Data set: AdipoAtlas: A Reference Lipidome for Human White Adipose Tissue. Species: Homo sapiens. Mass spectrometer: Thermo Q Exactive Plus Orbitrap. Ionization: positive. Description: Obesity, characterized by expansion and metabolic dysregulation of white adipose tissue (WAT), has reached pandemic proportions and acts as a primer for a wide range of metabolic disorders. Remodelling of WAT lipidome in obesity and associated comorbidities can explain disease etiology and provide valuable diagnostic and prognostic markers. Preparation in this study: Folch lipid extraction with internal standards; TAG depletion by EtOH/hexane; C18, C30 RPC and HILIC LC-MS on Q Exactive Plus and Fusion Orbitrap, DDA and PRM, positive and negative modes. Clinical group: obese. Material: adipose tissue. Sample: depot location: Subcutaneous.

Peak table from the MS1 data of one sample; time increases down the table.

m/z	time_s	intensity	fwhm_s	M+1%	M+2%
103.132	192	1.2e7	4	-	-
141.001	192	6.5e6	6	-	-
382.368	193	2.3e6	7	24	3
103.956	193	4.4e6	3	-	-
118.087	195	2.8e6	6	-	-
144.982	197	1.8e7	9	-	-
103.956	197	4.3e6	6	-	-
158.027	198	2.1e7	6	-	-
141.000	199	6.9e6	5	-	-
384.347	201	4.0e6	68	-	-
144.982	202	1.8e7	4	-	-
406.329	202	3.7e6	216	-	-
105.954	202	1.9e6	5	-	-
146.980	205	8.1e6	2	-	-
103.956	206	3.6e6	4	-	-
144.982	208	1.7e7	8	5	48
141.001	208	6.4e6	6	-	-
158.027	209	2.0e7	5	-	-
105.954	209	2.0e6	5	-	-
141.001	211	7.0e6	4	-	-
158.027	211	2.1e7	3	-	-
158.027	213	2.1e7	9	-	-
105.954	213	2.0e6	8	-	-
149.023	213	2.0e6	57	-	-
118.087	214	2.8e6	20	-	-
144.982	215	1.8e7	5	-	-
146.980	215	8.3e6	9	-	-
149.023	216	2.9e6	4	-	-
310.311	217	2.4e6	8	22	-
141.001	219	6.5e6	5	-	-
103.956	219	4.1e6	4	-	-
149.023	220	4.0e6	5	-	-
413.266	221	4.6e6	10	-	-
146.980	221	8.1e6	4	-	-
103.956	221	4.0e6	2	-	-
391.284	222	8.4e6	10	25	3
149.023	222	3.6e6	5	11	-
429.240	222	2.3e6	10	26	10
381.298	225	3.8e6	7	25	3
118.087	226	3.0e6	12	-	-
158.027	226	2.3e7	11	-	-
146.980	226	8.0e6	7	-	-
103.956	226	4.2e6	10	-	-
214.084	227	2.1e6	11	-	-
103.132	229	1.2e7	5	-	-
103.132	231	1.3e7	8	-	-
144.982	231	1.8e7	17	-	-
105.954	233	2.0e6	10	-	-
146.980	234	7.6e6	6	-	-
100.076	234	4.4e6	47	-	-
141.001	236	7.0e6	5	-	-
158.027	237	2.3e7	6	7	-
144.982	238	1.6e7	4	-	-
146.980	238	7.8e6	4	-	-
118.087	240	2.7e6	14	-	-
103.132	241	1.3e7	8	-	-
199.189	241	2.1e6	79	-	-
105.954	241	2.0e6	4	-	-
146.980	241	7.5e6	6	-	-
141.001	242	6.8e6	7	-	-
103.956	242	4.1e6	13	-	-
214.084	242	2.1e6	9	-	-
103.132	243	1.2e7	4	-	-
144.982	247	1.6e7	5	-	-
141.001	247	6.2e6	3	-	-
118.087	248	3.0e6	15	-	-
226.952	249	2.2e6	33	-	-
158.027	250	2.2e7	7	-	-
141.001	250	6.7e6	8	-	-
103.956	250	4.0e6	4	-	-
146.980	251	7.0e6	3	-	-
144.982	251	1.5e7	8	-	-
103.132	251	1.2e7	3	-	-
226.952	253	2.2e6	9	-	-
214.084	253	2.0e6	5	-	-
158.027	254	2.2e7	6	-	-
215.089	254	2.2e6	37	-	-
146.980	255	6.8e6	3	-	-
214.084	259	1.9e6	14	-	-
103.956	259	3.7e6	8	-	-
146.980	260	7.5e6	17	-	-
141.001	260	6.5e6	5	10	-
215.089	260	2.2e6	16	-	-
144.982	260	1.5e7	7	-	-
105.954	260	2.0e6	37	-	-
118.065	261	2.2e6	38	-	-
158.027	262	2.1e7	4	-	-
118.087	262	2.7e6	4	-	-
141.000	264	7.1e6	6	-	-
149.023	264	1.9e6	13	-	-
214.085	266	1.9e6	8	-	-
103.132	268	1.2e7	3	-	-
103.956	268	3.7e6	5	-	-
338.342	269	8.4e7	8	24	3
118.087	269	2.6e6	6	-	-
360.324	270	7.8e6	8	25	3
376.298	271	3.2e6	23	29	10
146.980	272	6.6e6	9	-	-
199.189	272	2.0e6	3	-	-
226.952	272	2.3e6	7	-	-
158.027	273	2.2e7	11	-	-
141.000	273	7.2e6	5	-	-
103.956	275	3.3e6	3	-	-
103.132	275	1.2e7	3	-	-
226.952	276	2.0e6	4	-	-
214.084	276	1.9e6	7	-	-
158.027	277	2.3e7	5	-	-
215.089	277	2.1e6	13	-	-
144.982	277	1.4e7	4	-	-
214.095	278	2.1e6	30	10	-
158.027	280	2.2e7	3	-	-
103.956	282	3.3e6	3	-	-
226.952	283	2.4e6	11	-	-
144.982	284	1.4e7	7	-	-
141.001	284	6.9e6	7	-	-
149.023	285	2.0e6	7	-	-
214.084	287	2.0e6	14	-	-
103.956	289	3.3e6	3	-	-
158.027	290	2.3e7	10	-	-
141.001	290	7.5e6	6	-	-
144.982	291	1.4e7	2	-	-
146.980	291	6.1e6	15	-	-
214.084	291	2.3e6	6	-	-
103.956	294	3.1e6	2	4	48
141.001	295	6.9e6	4	-	-
144.982	296	1.4e7	6	-	-
103.956	297	3.1e6	6	-	-
214.084	298	2.1e6	7	-	-
141.000	300	6.7e6	3	-	-
149.023	302	2.0e6	8	-	-
118.065	302	1.9e6	24	-	-
226.952	302	2.2e6	4	-	-
214.084	302	2.2e6	12	-	-
158.027	303	2.1e7	6	-	-
144.982	303	1.3e7	2	-	-
146.980	304	6.3e6	4	-	-
103.956	305	3.2e6	5	-	-
141.000	305	7.2e6	5	-	-
146.980	305	6.1e6	4	-	-
226.952	305	2.4e6	4	-	-
141.001	308	7.3e6	4	-	-
215.089	308	2.0e6	22	-	-
214.084	308	2.0e6	8	-	-
226.952	308	2.3e6	3	5	-
158.027	309	2.3e7	6	7	-
226.952	311	2.7e6	5	-	-
158.027	312	2.3e7	4	-	-
149.023	314	2.0e6	12	-	-
118.087	315	2.8e6	3	-	-
103.956	316	3.0e6	3	-	-
214.084	316	2.0e6	12	-	-
144.982	316	1.3e7	9	-	-
226.952	316	2.3e6	4	-	-
215.089	318	1.9e6	5	-	-
141.000	318	7.0e6	5	-	-
226.952	319	2.5e6	3	-	-
103.956	320	3.0e6	4	-	-
158.027	322	2.3e7	15	-	-
216.086	322	1.4e7	108	-	-
226.952	322	2.4e6	6	-	-
214.084	323	2.1e6	15	-	-
144.982	324	1.3e7	6	-	-
146.980	324	5.8e6	5	-	-
149.023	324	2.1e6	12	-	-
199.189	324	2.1e6	13	6	-
103.956	325	3.3e6	5	-	-
141.000	325	7.3e6	5	-	-
215.089	325	2.0e6	8	-	-
144.982	326	1.0e7	4	-	-
118.087	326	3.0e6	11	-	-
141.000	328	7.3e6	4	-	-
146.980	329	5.9e6	23	-	-
226.951	329	2.6e6	8	-	-
199.189	329	2.2e6	6	7	-
118.065	329	1.9e6	5	-	-
103.956	330	3.3e6	5	-	-
158.027	331	2.4e7	4	-	-
141.000	331	7.5e6	2	-	-
118.087	332	2.6e6	4	-	-
144.982	333	1.2e7	4	-	-
103.956	333	2.7e6	2	-	-
118.087	334	2.6e6	9	-	-
214.085	334	2.2e6	12	-	-
158.027	335	2.3e7	2	-	-
144.982	335	1.3e7	6	-	-
103.956	335	3.1e6	7	-	-
199.189	336	1.9e6	7	-	-
103.956	338	2.6e6	3	-	-
226.951	339	2.6e6	7	-	-
158.027	339	2.4e7	6	5	5
149.023	339	2.2e6	17	-	-
214.084	339	2.0e6	9	-	-
215.089	340	2.2e6	17	-	-
141.000	341	7.5e6	12	-	-
103.956	341	3.0e6	10	-	-
118.087	343	2.8e6	3	-	-
118.065	343	2.0e6	54	-	-
226.951	344	2.5e6	3	-	-
214.085	344	2.2e6	10	-	-
158.027	345	2.4e7	5	-	-
100.076	345	4.4e6	46	-	-
199.189	345	2.1e6	20	-	-
144.982	346	1.1e7	4	-	-
141.000	346	7.4e6	6	-	-
118.087	347	2.6e6	3	-	-
144.982	347	1.2e7	8	-	-
214.084	347	2.4e6	13	-	-
141.000	350	7.4e6	2	-	-
215.089	351	2.2e6	33	-	-
146.980	351	5.3e6	5	-	-
216.086	352	1.4e7	75	-	-
214.095	352	2.2e6	109	-	-
103.132	352	1.3e7	6	-	-
226.952	353	2.7e6	6	-	-
158.027	355	2.5e7	11	-	-
141.001	355	8.1e6	11	-	-
103.956	355	3.0e6	6	-	-
149.023	355	2.1e6	9	-	-
149.023	358	2.1e6	9	-	-
146.980	359	5.1e6	8	-	-
118.087	359	2.7e6	24	-	-
226.952	360	2.6e6	7	-	-
103.956	361	2.5e6	6	-	-
199.189	362	2.1e6	21	-	-
214.084	362	2.1e6	11	-	-
158.027	363	2.3e7	5	-	-
141.000	364	7.2e6	7	-	-
385.346	365	3.5e6	9	33	4
103.956	365	2.9e6	7	-	-
146.980	366	5.1e6	8	-	-
214.085	366	2.1e6	7	-	-
144.982	367	1.1e7	17	-	-
214.084	369	2.2e6	18	-	-
103.132	371	1.2e7	7	-	-
226.952	371	3.1e6	13	-	-
118.087	372	2.7e6	12	-	-
103.956	372	2.6e6	5	-	-
158.027	374	2.3e7	5	7	5
144.982	374	1.1e7	4	-	-
146.980	374	5.1e6	3	-	-
103.956	374	2.6e6	5	-	-
103.956	375	2.6e6	2	-	-
103.132	377	1.3e7	2	-	-
144.982	379	1.1e7	6	-	-
146.980	379	4.9e6	5	-	-
159.011	379	1.9e6	6	-	-
158.027	379	2.1e7	2	-	-
146.980	382	4.1e6	2	-	-
141.000	383	7.1e6	5	-	-
226.952	383	3.0e6	13	-	-
146.980	384	4.5e6	5	-	-
158.027	385	2.4e7	5	-	-
214.084	385	2.3e6	15	-	-
103.132	386	1.2e7	8	-	-
103.956	386	2.7e6	9	-	-
118.087	386	2.6e6	3	-	-
215.089	386	2.2e6	12	-	-
1194.819	391	3.2e6	7	83	35
1215.748	391	2.1e6	6	-	-
146.980	391	4.4e6	10	-	-
158.027	395	2.4e7	4	-	-
149.023	395	2.3e6	22	-	-
141.000	395	7.9e6	10	-	-
215.089	395	2.3e6	72	-	-
103.132	396	1.3e7	11	-	-
118.087	396	2.8e6	19	-	-
158.027	397	2.5e7	8	-	-
103.956	397	2.4e6	5	-	-
214.095	398	1.9e6	13	-	-
226.952	398	3.2e6	10	-	-
141.001	399	7.1e6	3	-	-
214.084	399	2.3e6	6	-	-
199.189	400	2.2e6	37	-	-
146.980	400	4.5e6	3	-	-
144.982	402	1.0e7	6	-	-
430.381	402	2.1e6	10	33	-
452.363	402	1.9e6	11	33	7
226.952	403	2.7e6	3	-	-
103.956	403	2.5e6	5	3	-
141.000	404	7.2e6	9	-	-
149.023	405	2.6e6	20	-	-
103.956	405	2.5e6	3	-	-
226.952	406	3.1e6	3	-	-
214.085	406	2.3e6	10	-	-
144.982	407	1.0e7	3	-	-
100.076	407	4.4e6	12	-	-
226.951	408	2.7e6	2	-	-
103.956	408	2.1e6	3	-	-
146.980	409	4.5e6	9	-	-
100.076	409	4.2e6	7	-	-
158.027	410	2.3e7	9	-	-
103.956	411	2.3e6	3	-	-
214.085	412	2.2e6	11	-	-
226.952	412	2.9e6	4	-	-
103.956	412	2.6e6	2	-	-
141.000	413	7.0e6	5	-	-
758.569	413	2.0e6	23	-	-
159.011	414	1.9e6	13	-	-
226.952	414	2.9e6	3	-	-
103.956	414	2.4e6	3	-	-
226.952	417	2.8e6	3	-	-
103.956	418	2.5e6	7	-	-
561.449	418	2.1e6	10	35	-
146.980	418	4.7e6	6	-	-
144.982	419	1.0e7	8	-	-
158.027	419	2.3e7	5	7	5
141.000	419	7.5e6	4	-	-
214.085	419	2.0e6	11	-	-
214.084	421	2.1e6	8	-	-
158.027	422	2.3e7	3	-	-
146.980	422	4.6e6	3	-	-
103.956	422	2.5e6	5	-	-
144.982	424	9.7e6	3	-	-
701.409	425	7.1e6	11	47	10
663.454	426	2.7e7	9	44	12
103.956	426	2.5e6	3	-	-
685.436	426	8.6e6	10	47	12
680.480	426	5.8e6	8	44	10
149.023	426	2.3e6	23	-	-
708.511	426	2.2e6	10	47	16
199.189	429	2.1e6	4	-	-
158.027	429	2.4e7	7	7	5
144.982	429	9.6e6	4	-	-
141.000	430	7.7e6	4	-	-
103.956	430	2.5e6	4	-	-
214.084	430	2.1e6	12	-	-
226.952	430	2.9e6	19	-	-
158.027	432	2.3e7	2	-	-
103.956	433	2.4e6	3	-	-
214.095	433	2.1e6	88	9	-
158.027	434	2.4e7	8	-	-
118.087	435	2.6e6	4	-	-
144.982	436	1.0e7	4	-	-
146.980	436	4.9e6	3	-	-
118.087	436	2.7e6	7	-	-
103.956	436	2.6e6	8	-	-
144.982	440	9.6e6	4	-	-
146.980	440	4.5e6	3	-	-
144.982	442	1.0e7	3	-	-
214.085	442	2.1e6	17	-	-
226.952	443	2.9e6	6	-	-
149.023	443	2.5e6	3	-	-
158.027	444	2.3e7	5	7	-
144.982	445	1.0e7	3	-	-
146.980	445	4.4e6	5	-	-
149.023	445	2.6e6	3	-	-
199.189	445	2.2e6	30	7	-
141.000	447	7.8e6	10	-	-
146.980	447	4.8e6	3	-	-
214.084	447	2.5e6	12	-	-
149.023	448	2.4e6	7	-	-
141.000	449	7.2e6	3	-	-
103.956	449	2.6e6	9	-	-
226.952	450	3.0e6	6	-	-
118.087	452	2.6e6	11	-	-
158.027	452	2.4e7	9	7	-
141.000	452	7.6e6	3	-	-
146.980	454	4.7e6	10	-	-
141.000	456	7.3e6	3	-	-
149.023	457	2.3e6	21	-	-
158.027	458	2.4e7	6	-	-
216.086	458	1.4e7	62	-	-
226.952	458	2.7e6	6	-	-
141.001	459	7.5e6	4	-	-
214.084	460	2.2e6	11	-	-
146.980	460	4.6e6	2	-	-
760.585	460	2.1e6	29	46	-
144.982	461	1.0e7	4	-	-
103.132	462	1.2e7	5	-	-
214.084	463	2.3e6	5	-	-
141.000	464	7.8e6	9	-	-
215.089	464	2.0e6	7	9	5
226.952	464	2.8e6	5	-	-
146.980	465	5.0e6	12	-	-
118.087	466	2.8e6	6	-	-
214.084	470	2.2e6	10	-	-
226.952	470	2.9e6	5	-	-
100.076	472	4.5e6	45	-	-
118.087	472	2.6e6	7	-	-
141.000	474	7.5e6	8	-	-
563.465	474	2.7e6	11	36	-
146.980	475	4.7e6	2	-	-
214.084	475	2.1e6	8	-	-
144.982	475	1.0e7	10	-	-
226.952	475	2.7e6	3	-	-
146.980	478	4.6e6	4	-	-
214.085	479	2.3e6	11	-	-
158.027	480	2.3e7	7	-	-
215.089	480	2.2e6	21	-	-
149.023	480	2.2e6	6	-	-
141.000	480	7.9e6	3	-	-
214.095	480	2.0e6	21	-	-
605.454	481	4.5e6	12	39	7
589.481	482	8.4e6	12	38	8
103.132	482	1.2e7	4	-	-
146.980	483	4.8e6	9	-	-
584.525	483	3.2e6	11	-	-
158.027	483	2.4e7	4	-	-
141.000	484	7.4e6	4	-	-
144.982	484	1.0e7	4	-	-
